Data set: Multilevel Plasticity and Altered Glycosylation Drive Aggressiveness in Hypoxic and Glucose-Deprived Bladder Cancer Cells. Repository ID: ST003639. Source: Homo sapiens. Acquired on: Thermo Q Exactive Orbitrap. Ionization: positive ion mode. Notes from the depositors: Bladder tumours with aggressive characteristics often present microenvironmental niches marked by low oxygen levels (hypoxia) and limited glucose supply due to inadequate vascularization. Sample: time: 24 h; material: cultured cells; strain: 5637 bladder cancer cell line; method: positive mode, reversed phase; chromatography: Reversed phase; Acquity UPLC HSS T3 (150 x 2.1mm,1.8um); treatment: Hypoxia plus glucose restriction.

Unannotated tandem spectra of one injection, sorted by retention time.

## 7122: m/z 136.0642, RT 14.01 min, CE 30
{"mz_array": [109.0110, 136.0625],
 "intensity_array": [1000, 498]}

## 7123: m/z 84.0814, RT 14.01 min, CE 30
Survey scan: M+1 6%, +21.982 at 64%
{"mz_array": [84.0813, 73.0621, 56.9010, 50.9695],
 "intensity_array": [1000, 602, 507, 446]}

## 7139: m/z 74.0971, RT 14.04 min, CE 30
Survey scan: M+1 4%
{"mz_array": [74.0972, 56.0505],
 "intensity_array": [1000, 6]}

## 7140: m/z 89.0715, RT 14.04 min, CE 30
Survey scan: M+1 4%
{"mz_array": [72.0452, 89.0716],
 "intensity_array": [1000, 82]}

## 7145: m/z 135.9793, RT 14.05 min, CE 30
{"mz_array": [109.0111, 135.9792],
 "intensity_array": [1000, 255]}

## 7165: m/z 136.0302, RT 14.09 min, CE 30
{"mz_array": [109.0111],
 "intensity_array": [1000]}

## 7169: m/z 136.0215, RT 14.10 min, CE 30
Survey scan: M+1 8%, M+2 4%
{"mz_array": [136.0218, 109.0112],
 "intensity_array": [1000, 9]}

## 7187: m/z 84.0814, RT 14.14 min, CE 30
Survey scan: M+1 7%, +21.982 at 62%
{"mz_array": [59.1829, 54.0288, 56.2542],
 "intensity_array": [1000, 950, 828]}

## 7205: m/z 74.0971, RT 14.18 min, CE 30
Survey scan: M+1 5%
{"mz_array": [74.0972, 56.0503],
 "intensity_array": [1000, 6]}

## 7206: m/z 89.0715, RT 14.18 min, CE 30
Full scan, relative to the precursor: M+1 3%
{"mz_array": [72.0452, 89.0716],
 "intensity_array": [1000, 78]}

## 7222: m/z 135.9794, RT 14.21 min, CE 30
{"mz_array": [109.0114],
 "intensity_array": [1000]}

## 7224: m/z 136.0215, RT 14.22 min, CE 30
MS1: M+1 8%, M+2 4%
{"mz_array": [136.0218, 109.0113],
 "intensity_array": [1000, 21]}

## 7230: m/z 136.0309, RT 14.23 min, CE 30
{"mz_array": [109.0111],
 "intensity_array": [1000]}

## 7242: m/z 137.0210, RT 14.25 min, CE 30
{"mz_array": [109.0113, 121.0513, 135.0263, 94.0407],
 "intensity_array": [1000, 389, 372, 314]}

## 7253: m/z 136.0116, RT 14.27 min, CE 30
{"mz_array": [109.0112],
 "intensity_array": [1000]}

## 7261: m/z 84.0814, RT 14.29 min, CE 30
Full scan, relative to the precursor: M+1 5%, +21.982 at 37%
{"mz_array": [81.7264, 80.6382, 53.2119, 84.0817, 66.9526, 53.2303],
 "intensity_array": [1000, 941, 894, 866, 849, 753]}

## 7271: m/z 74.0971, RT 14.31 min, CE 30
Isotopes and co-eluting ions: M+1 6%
{"mz_array": [74.0973, 74.0609],
 "intensity_array": [1000, 152]}

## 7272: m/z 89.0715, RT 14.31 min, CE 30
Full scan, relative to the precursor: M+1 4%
{"mz_array": [72.0452, 89.0716],
 "intensity_array": [1000, 73]}

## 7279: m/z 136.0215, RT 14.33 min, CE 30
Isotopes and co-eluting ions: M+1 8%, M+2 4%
{"mz_array": [136.0217, 109.0112],
 "intensity_array": [1000, 7]}

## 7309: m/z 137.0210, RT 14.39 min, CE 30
{"mz_array": [109.0112, 135.0265, 94.0406, 121.0510, 110.0146, 70.0409],
 "intensity_array": [1000, 403, 388, 360, 302, 264]}

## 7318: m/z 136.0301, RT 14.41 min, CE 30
{"mz_array": [109.0110],
 "intensity_array": [1000]}

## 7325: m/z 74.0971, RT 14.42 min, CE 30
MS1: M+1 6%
{"mz_array": [74.0973, 56.0504],
 "intensity_array": [1000, 6]}

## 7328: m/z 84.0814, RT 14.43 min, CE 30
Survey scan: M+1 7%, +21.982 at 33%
{"mz_array": [84.0814, 52.1446, 57.7136],
 "intensity_array": [1000, 676, 649]}

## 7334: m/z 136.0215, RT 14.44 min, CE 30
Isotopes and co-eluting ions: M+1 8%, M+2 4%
{"mz_array": [136.0217, 109.0112],
 "intensity_array": [1000, 18]}

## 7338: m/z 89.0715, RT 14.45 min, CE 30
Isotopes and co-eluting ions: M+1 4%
{"mz_array": [72.0452, 89.0716],
 "intensity_array": [1000, 68]}

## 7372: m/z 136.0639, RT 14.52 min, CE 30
{"mz_array": [109.0110, 136.0632],
 "intensity_array": [1000, 495]}

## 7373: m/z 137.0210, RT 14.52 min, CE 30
{"mz_array": [109.0112, 121.0513, 135.0269],
 "intensity_array": [1000, 303, 286]}

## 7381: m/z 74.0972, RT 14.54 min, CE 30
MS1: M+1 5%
{"mz_array": [74.0972, 56.0501],
 "intensity_array": [1000, 6]}

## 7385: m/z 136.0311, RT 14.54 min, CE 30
{"mz_array": [109.0114],
 "intensity_array": [1000]}

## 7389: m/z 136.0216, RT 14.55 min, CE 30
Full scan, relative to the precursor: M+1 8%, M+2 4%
{"mz_array": [136.0218, 109.0108],
 "intensity_array": [1000, 19]}

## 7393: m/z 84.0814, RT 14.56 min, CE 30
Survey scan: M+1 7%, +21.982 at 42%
{"mz_array": [77.9933, 66.1071, 54.3575, 50.4776],
 "intensity_array": [1000, 950, 785, 763]}

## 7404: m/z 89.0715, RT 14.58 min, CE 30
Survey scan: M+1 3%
{"mz_array": [72.0452, 89.0715],
 "intensity_array": [1000, 69]}

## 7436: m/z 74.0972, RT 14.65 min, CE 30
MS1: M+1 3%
{"mz_array": [74.0972, 56.0503],
 "intensity_array": [1000, 7]}

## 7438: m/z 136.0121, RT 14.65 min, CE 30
{"mz_array": [109.0113],
 "intensity_array": [1000]}

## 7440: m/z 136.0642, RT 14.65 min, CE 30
{"mz_array": [109.0111, 136.0626],
 "intensity_array": [1000, 517]}

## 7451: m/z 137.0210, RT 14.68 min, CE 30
{"mz_array": [109.0111, 94.0404, 135.0269],
 "intensity_array": [1000, 270, 238]}

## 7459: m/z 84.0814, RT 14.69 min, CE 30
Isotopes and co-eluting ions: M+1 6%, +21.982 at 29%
{"mz_array": [69.0344, 61.4810, 55.8947, 76.3928, 53.8627],
 "intensity_array": [1000, 959, 863, 852, 809]}

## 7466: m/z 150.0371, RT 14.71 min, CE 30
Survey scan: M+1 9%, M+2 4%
{"mz_array": [150.0374, 109.0111],
 "intensity_array": [1000, 122]}

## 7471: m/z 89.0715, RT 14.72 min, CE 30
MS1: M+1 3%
{"mz_array": [72.0452, 89.0715],
 "intensity_array": [1000, 64]}

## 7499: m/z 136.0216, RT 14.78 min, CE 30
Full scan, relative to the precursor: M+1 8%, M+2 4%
{"mz_array": [136.0217, 109.0110],
 "intensity_array": [1000, 22]}

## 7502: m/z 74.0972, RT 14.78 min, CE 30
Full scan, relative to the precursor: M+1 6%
{"mz_array": [74.0972, 74.0609],
 "intensity_array": [1000, 138]}

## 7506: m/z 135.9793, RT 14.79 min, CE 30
{"mz_array": [109.0111],
 "intensity_array": [1000]}

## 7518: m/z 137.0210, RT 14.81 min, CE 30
{"mz_array": [109.0111, 135.0265, 121.0511, 94.0405],
 "intensity_array": [1000, 379, 341, 253]}

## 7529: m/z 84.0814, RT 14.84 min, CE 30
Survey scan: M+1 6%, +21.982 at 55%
{"mz_array": [80.9874, 52.0620, 66.6493, 50.9071, 53.4953],
 "intensity_array": [1000, 911, 862, 783, 728]}

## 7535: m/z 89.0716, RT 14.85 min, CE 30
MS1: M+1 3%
{"mz_array": [72.0452, 89.0716],
 "intensity_array": [1000, 73]}

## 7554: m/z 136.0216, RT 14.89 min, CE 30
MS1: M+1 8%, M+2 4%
{"mz_array": [136.0217, 109.0113],
 "intensity_array": [1000, 16]}

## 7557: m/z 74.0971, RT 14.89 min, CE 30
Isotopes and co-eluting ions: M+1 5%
{"mz_array": [74.0972, 56.0503],
 "intensity_array": [1000, 6]}

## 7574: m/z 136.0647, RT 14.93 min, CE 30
{"mz_array": [109.0111],
 "intensity_array": [1000]}

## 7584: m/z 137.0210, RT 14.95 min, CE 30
{"mz_array": [109.0111, 121.0513, 110.0144, 135.0264, 94.0406],
 "intensity_array": [1000, 274, 247, 247, 196]}

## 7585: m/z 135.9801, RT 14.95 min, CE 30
{"mz_array": [109.0111, 135.9804],
 "intensity_array": [1000, 336]}

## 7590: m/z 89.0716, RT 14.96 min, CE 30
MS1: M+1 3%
{"mz_array": [72.0452, 89.0716],
 "intensity_array": [1000, 76]}

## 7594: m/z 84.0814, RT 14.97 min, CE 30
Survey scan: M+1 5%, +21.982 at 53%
{"mz_array": [53.1774, 51.0311, 53.1829, 65.2843, 54.6122],
 "intensity_array": [1000, 968, 961, 949, 875]}

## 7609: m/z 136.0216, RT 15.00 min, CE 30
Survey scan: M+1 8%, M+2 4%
{"mz_array": [136.0218, 109.0111],
 "intensity_array": [1000, 23]}

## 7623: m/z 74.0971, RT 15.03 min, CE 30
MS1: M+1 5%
{"mz_array": [74.0972, 56.0504],
 "intensity_array": [1000, 6]}

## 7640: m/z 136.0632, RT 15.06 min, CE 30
{"mz_array": [109.0111, 136.0635],
 "intensity_array": [1000, 383]}

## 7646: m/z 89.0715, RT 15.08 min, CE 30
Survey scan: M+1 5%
{"mz_array": [72.0452, 89.0716],
 "intensity_array": [1000, 77]}

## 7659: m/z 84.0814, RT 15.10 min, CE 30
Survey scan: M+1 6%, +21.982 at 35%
{"mz_array": [63.9355, 54.3700, 71.6616],
 "intensity_array": [1000, 945, 902]}

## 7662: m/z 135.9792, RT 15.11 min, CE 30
{"mz_array": [109.0109],
 "intensity_array": [1000]}

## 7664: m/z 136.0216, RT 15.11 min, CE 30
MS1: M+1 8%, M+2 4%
{"mz_array": [136.0217, 109.0111],
 "intensity_array": [1000, 9]}

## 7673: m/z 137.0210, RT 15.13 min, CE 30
{"mz_array": [109.0112, 94.0406, 135.0264, 110.0144, 121.0511],
 "intensity_array": [1000, 302, 294, 279, 266]}

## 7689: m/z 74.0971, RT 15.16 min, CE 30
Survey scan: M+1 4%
{"mz_array": [74.0972, 74.0608],
 "intensity_array": [1000, 150]}

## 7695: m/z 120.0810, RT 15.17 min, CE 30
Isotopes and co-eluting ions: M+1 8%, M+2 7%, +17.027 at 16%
{"mz_array": [120.0810, 102.0917, 79.0221, 91.0550],
 "intensity_array": [1000, 869, 600, 246]}

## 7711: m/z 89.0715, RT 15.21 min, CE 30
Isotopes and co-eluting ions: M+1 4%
{"mz_array": [72.0452, 89.0716],
 "intensity_array": [1000, 74]}

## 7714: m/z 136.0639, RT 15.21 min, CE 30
{"mz_array": [109.0110, 136.0637],
 "intensity_array": [1000, 337]}

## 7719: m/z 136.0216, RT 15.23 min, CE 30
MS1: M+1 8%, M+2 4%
{"mz_array": [136.0217, 109.0107],
 "intensity_array": [1000, 17]}

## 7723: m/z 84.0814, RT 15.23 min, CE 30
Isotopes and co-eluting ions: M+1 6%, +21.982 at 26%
{"mz_array": [79.1726, 75.8251, 59.9257, 53.1655, 68.3867, 68.2923, 59.2444, 56.1120],
 "intensity_array": [1000, 999, 968, 938, 922, 921, 902, 867]}

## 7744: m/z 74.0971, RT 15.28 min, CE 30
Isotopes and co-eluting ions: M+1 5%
{"mz_array": [74.0972, 74.0609],
 "intensity_array": [1000, 147]}

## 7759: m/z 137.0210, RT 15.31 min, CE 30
{"mz_array": [109.0110, 135.0265, 110.0144, 94.0404],
 "intensity_array": [1000, 284, 221, 213]}

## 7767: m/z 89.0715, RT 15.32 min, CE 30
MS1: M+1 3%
{"mz_array": [72.0452, 89.0715],
 "intensity_array": [1000, 83]}

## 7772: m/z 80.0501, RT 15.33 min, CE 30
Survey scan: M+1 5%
{"mz_array": [80.0502, 63.9985, 53.0394, 63.0069, 72.0681],
 "intensity_array": [1000, 70, 12, 6, 5]}

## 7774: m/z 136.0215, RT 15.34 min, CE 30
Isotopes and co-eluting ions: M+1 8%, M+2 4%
{"mz_array": [136.0217, 109.0110],
 "intensity_array": [1000, 10]}

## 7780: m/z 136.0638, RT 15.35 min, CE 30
{"mz_array": [109.0110, 136.0625],
 "intensity_array": [1000, 568]}

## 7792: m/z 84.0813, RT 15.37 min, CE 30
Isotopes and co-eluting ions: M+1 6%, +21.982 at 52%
{"mz_array": [76.8873, 62.5422, 50.4933, 51.1927],
 "intensity_array": [1000, 879, 851, 821]}

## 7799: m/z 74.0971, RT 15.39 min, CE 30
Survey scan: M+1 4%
{"mz_array": [74.0972, 74.0608],
 "intensity_array": [1000, 168]}

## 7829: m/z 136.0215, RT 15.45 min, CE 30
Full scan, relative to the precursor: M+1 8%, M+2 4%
{"mz_array": [136.0217, 109.0110],
 "intensity_array": [1000, 20]}

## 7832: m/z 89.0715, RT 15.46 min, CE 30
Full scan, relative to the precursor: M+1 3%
{"mz_array": [72.0452, 89.0716],
 "intensity_array": [1000, 65]}

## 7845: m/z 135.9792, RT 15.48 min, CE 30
{"mz_array": [109.0109],
 "intensity_array": [1000]}

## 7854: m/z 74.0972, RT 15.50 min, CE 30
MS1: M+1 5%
{"mz_array": [74.0972, 74.0608],
 "intensity_array": [1000, 8]}

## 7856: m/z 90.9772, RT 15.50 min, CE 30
{"mz_array": [72.0815, 83.1022, 52.2998, 53.0984],
 "intensity_array": [1000, 125, 124, 105]}

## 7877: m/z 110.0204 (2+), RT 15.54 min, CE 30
{"mz_array": [87.0047, 113.9641, 86.5063, 112.9672, 77.9995, 131.9744, 77.5011, 74.9984, 71.9410, 87.5061, 72.9379, 98.5126, 65.9932, 79.0185],
 "intensity_array": [1000, 732, 495, 410, 233, 173, 151, 131, 67, 60, 59, 38, 36, 32]}

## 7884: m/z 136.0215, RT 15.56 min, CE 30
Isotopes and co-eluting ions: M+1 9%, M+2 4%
{"mz_array": [136.0218, 109.0111],
 "intensity_array": [1000, 16]}

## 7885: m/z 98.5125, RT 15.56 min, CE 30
{"mz_array": [56.9657, 87.0047, 74.9983, 72.9378, 77.9995, 71.9411, 79.0185, 96.0100, 84.0035, 65.9932, 86.0069, 81.0703],
 "intensity_array": [1000, 979, 297, 265, 205, 176, 85, 39, 35, 32, 26, 21]}

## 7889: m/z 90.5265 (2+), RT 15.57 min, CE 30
{"mz_array": [56.9657, 72.0816, 67.5107, 79.0186, 58.5055, 70.0134, 73.0484, 76.5162, 164.9521, 164.9640],
 "intensity_array": [1000, 185, 168, 52, 51, 40, 34, 26, 25, 25]}

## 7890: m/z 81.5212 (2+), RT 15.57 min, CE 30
{"mz_array": [56.9657, 65.9944, 119.0203, 78.2355, 63.6663, 71.3298, 87.1012, 58.5052, 50.2505],
 "intensity_array": [1000, 536, 121, 108, 102, 99, 95, 87, 79]}

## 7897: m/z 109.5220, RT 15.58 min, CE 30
{"mz_array": [87.0047, 77.9995, 74.9984, 72.9379, 86.0071, 96.0097, 71.9411, 65.9930],
 "intensity_array": [1000, 242, 64, 49, 46, 40, 36, 24]}

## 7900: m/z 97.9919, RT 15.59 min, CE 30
{"mz_array": [87.0047, 56.9657, 77.9995, 72.9379, 74.9984, 71.9410, 86.0071, 65.9931, 96.0101, 84.0036],
 "intensity_array": [1000, 633, 281, 245, 177, 131, 55, 33, 28, 23]}

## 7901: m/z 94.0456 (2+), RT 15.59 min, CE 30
{"mz_array": [71.0299, 71.5304, 62.0246, 59.5220, 80.0351, 82.0145, 72.0286, 100.0250, 82.5378, 58.9987, 50.5166, 62.5250, 68.5273],
 "intensity_array": [1000, 152, 117, 105, 100, 57, 48, 46, 39, 29, 29, 22, 22]}

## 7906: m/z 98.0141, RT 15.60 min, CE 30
{"mz_array": [87.0047, 56.9657, 72.9379, 77.9995, 74.9984, 71.9410, 96.0099, 65.9933],
 "intensity_array": [1000, 412, 185, 164, 138, 111, 24, 20]}

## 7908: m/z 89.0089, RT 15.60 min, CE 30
{"mz_array": [72.0452, 87.0047, 72.9379, 74.9984],
 "intensity_array": [1000, 51, 32, 28]}

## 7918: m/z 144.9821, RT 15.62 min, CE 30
{"mz_array": [122.0195, 103.9561, 121.9664, 62.9299, 104.0092, 60.9874, 84.9604, 131.9619, 78.9979],
 "intensity_array": [1000, 664, 523, 368, 339, 185, 106, 54, 40]}

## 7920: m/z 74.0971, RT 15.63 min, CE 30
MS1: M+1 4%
{"mz_array": [74.0972, 74.0609],
 "intensity_array": [1000, 137]}
